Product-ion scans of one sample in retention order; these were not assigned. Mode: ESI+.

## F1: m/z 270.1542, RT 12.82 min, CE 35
(252.969,100)

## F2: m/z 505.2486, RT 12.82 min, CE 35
(163.056,7) (199.056,4) (252.935,100)
(315.196,1) (324.893,2) (373.191,2)
(379.166,1) (389.931,2) (414.488,13)
(415.108,6) (486.242,1) (487.228,2)

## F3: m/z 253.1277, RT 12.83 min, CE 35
(91.022,13) (97.102,2) (127.014,12)
(132.855,2) (145.108,40) (157.144,5)
(162.943,100) (169.078,8) (186.907,1)
(199.037,27) (207.109,2) (208.172,1)
(217.162,16) (235.004,8)

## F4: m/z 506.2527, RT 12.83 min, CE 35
(217.274,7) (252.936,40) (253.990,40)
(257.290,6) (288.163,10) (303.325,11)
(312.912,7) (326.166,10) (341.085,6)
(344.174,5) (345.868,9) (359.236,92)
(372.911,5) (375.022,8) (377.241,9)
(387.466,10) (389.055,10) (408.472,6)
(415.033,7) (416.113,9) (488.237,100)
(497.565,16)

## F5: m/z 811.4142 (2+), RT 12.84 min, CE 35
(665.778,6) (666.519,8) (679.760,24)
(680.432,33) (722.580,14) (727.749,4)
(736.590,100) (737.489,21) (787.791,10)
(788.402,10) (789.114,6) (793.125,7)
(793.997,5) (801.675,5) (994.368,3)
(1065.471,8) (1066.496,5) (1164.554,13)
(1165.524,11) (1166.541,4) (1221.533,6)
(1222.562,6)

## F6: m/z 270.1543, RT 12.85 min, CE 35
(252.930,100)

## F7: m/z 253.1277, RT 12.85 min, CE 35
(90.964,16) (127.009,12) (133.066,2)
(136.170,4) (145.115,31) (157.136,5)
(161.132,1) (163.034,100) (169.122,9)
(199.091,28) (207.186,3) (208.229,3)
(216.205,1) (216.945,20) (225.116,1)
(235.051,10) (236.024,2)

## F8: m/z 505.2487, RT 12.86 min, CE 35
(162.951,3) (199.133,5) (245.280,4)
(252.875,100) (289.185,2) (301.053,5)
(307.051,2) (308.033,2) (325.211,7)
(358.146,3) (372.833,2) (375.133,4)
(376.055,7) (379.354,10) (408.822,3)
(430.114,2) (450.904,3) (461.103,2)
(464.039,3) (476.140,2) (487.319,20)
(487.981,2)

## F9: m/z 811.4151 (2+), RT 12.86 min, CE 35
(308.226,3) (666.091,10) (666.954,3)
(680.094,47) (681.013,9) (722.578,13)
(723.477,5) (727.689,4) (736.612,100)
(737.478,18) (788.159,15) (789.024,3)
(793.549,7) (801.770,5) (994.452,4)
(1065.504,6) (1066.483,5) (1164.576,13)
(1165.543,12) (1166.621,4) (1221.557,6)
(1222.522,5)

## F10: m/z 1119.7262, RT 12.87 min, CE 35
(586.380,42) (853.461,61) (962.506,22)
(1083.645,100)

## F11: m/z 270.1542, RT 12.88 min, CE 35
(155.121,2) (252.924,100)

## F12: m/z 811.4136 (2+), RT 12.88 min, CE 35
(665.902,5) (666.504,6) (680.141,52)
(681.001,11) (722.300,5) (723.049,11)
(727.687,5) (736.616,100) (737.460,22)
(787.919,10) (788.603,12) (793.213,6)
(794.107,5) (801.784,8) (994.466,3)
(1065.558,7) (1066.554,4) (1164.484,14)
(1165.473,12) (1166.537,3) (1221.453,5)
(1222.540,5)

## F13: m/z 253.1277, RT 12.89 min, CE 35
(91.016,23) (127.100,15) (133.164,4)
(136.181,18) (145.010,44) (153.138,2)
(157.205,6) (162.958,100) (165.097,2)
(169.071,7) (179.092,2) (195.136,3)
(197.211,21) (199.225,17) (209.169,3)
(217.094,19) (218.194,3) (225.254,1)
(229.826,2) (235.078,32) (236.221,3)
(237.957,3)

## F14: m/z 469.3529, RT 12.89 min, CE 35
(176.163,7) (217.056,4) (294.840,7)
(307.141,53) (339.244,4) (340.149,27)
(345.202,7) (350.398,12) (354.348,4)
(361.287,4) (363.928,7) (369.224,12)
(374.268,4) (376.146,5) (377.100,7)
(378.949,70) (394.362,15) (408.983,5)
(423.056,8) (440.974,6) (451.144,100)
(460.007,9)

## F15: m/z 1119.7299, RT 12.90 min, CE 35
(1087.302,100)

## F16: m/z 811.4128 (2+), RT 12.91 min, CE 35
(308.164,2) (666.194,14) (671.562,2)
(680.122,45) (680.967,11) (722.655,15)
(727.772,4) (736.622,100) (737.443,18)
(788.056,18) (789.068,5) (793.280,8)
(801.363,2) (802.058,6) (994.466,4)
(1065.360,7) (1066.374,3) (1164.535,16)
(1165.640,12) (1166.733,3) (1221.621,6)
(1222.650,6)

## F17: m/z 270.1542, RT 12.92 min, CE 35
(116.042,3) (130.099,2) (141.132,2)
(155.116,21) (158.019,1) (168.167,3)
(177.221,1) (204.124,5) (206.223,4)
(208.112,1) (216.079,2) (224.087,1)
(226.077,2) (227.240,1) (229.090,7)
(240.115,1) (242.086,14) (243.118,1)
(247.058,3) (253.130,100) (261.020,1)

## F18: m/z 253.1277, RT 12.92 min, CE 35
(91.006,17) (127.104,13) (136.020,16)
(145.012,44) (151.195,11) (157.092,6)
(163.020,100) (169.053,10) (181.022,3)
(195.062,3) (197.166,12) (199.115,25)
(207.168,15) (208.262,28) (210.913,9)
(211.911,4) (216.935,36) (223.178,3)
(225.044,11) (235.092,32) (236.069,7)
(244.129,5)

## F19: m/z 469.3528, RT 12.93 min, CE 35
(211.133,5) (224.248,5) (240.907,6)
(244.112,6) (306.753,42) (340.132,29)
(354.217,12) (363.921,5) (369.149,4)
(377.979,6) (379.127,100) (394.086,6)
(395.920,15) (413.155,6) (423.195,11)
(428.390,24) (440.792,18) (448.960,5)
(451.005,100) (453.392,11) (455.806,5)
(460.214,26)

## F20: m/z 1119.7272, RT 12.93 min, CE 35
(669.097,21) (810.534,26) (911.723,18)
(1005.277,100) (1059.007,22) (1070.363,53)

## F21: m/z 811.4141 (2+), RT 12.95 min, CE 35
(666.127,17) (680.074,59) (680.912,16)
(722.666,12) (723.422,4) (727.424,3)
(728.203,5) (736.335,64) (736.993,100)
(788.111,28) (789.003,5) (793.072,9)
(793.911,11) (801.853,8) (994.403,4)
(1065.466,9) (1066.567,6) (1164.479,22)
(1165.552,19) (1166.633,4) (1221.590,8)
(1222.552,6)

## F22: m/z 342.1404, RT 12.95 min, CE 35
(180.108,100) (274.082,1)

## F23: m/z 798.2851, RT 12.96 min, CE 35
(287.794,10) (629.212,38) (648.650,34)
(665.348,46) (666.297,100)

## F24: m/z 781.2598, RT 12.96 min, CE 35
(380.240,21) (404.151,100) (405.116,13)
(467.331,44) (485.166,19) (529.323,14)
(618.943,69) (637.306,14) (648.013,15)
(663.460,16) (681.299,58) (683.130,8)
(697.439,35) (707.927,46) (737.222,42)
(740.240,76)

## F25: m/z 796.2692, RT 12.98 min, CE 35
(295.349,41) (318.331,18) (439.106,23)
(531.889,17) (551.000,8) (559.069,100)
(601.594,22) (613.316,28) (634.386,13)
(638.805,31) (645.989,14) (656.586,14)
(663.888,26) (754.949,14) (760.685,25)
(777.485,16) (786.612,53)

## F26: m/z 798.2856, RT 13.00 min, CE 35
(307.876,11) (373.155,16) (409.651,17)
(567.189,58) (587.801,22) (590.809,59)
(609.363,25) (648.345,100) (736.983,28)
(763.383,35) (780.163,24)

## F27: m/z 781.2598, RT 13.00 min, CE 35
(362.197,29) (379.207,18) (582.416,16)
(664.467,19) (680.413,26) (697.106,38)
(731.139,85) (764.036,100)

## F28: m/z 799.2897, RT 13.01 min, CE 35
(543.332,100) (621.839,10) (637.017,37)

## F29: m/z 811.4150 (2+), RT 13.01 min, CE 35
(665.720,5) (666.390,16) (680.149,78)
(680.966,16) (722.740,22) (723.473,5)
(727.786,6) (736.415,79) (737.094,100)
(737.933,5) (788.230,25) (788.997,8)
(793.191,9) (794.047,10) (801.761,8)
(1065.371,7) (1066.509,9) (1164.488,15)
(1165.560,25) (1166.632,5) (1221.604,9)
(1222.502,10)

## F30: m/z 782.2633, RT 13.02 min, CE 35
(364.984,26) (496.188,30) (579.265,20)
(637.979,27) (638.919,12) (651.587,49)
(698.572,21) (708.319,100) (724.782,75)
(750.155,30) (764.431,30) (768.064,16)

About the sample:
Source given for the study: Brassica oleracea var. capitata
Instrument: LTQ-FT (Thermo Fisher Scientific)
Run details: tissue: leaf; organism: Brassica oleracea var. capitata; cultivar: Hatukoi
Dataset: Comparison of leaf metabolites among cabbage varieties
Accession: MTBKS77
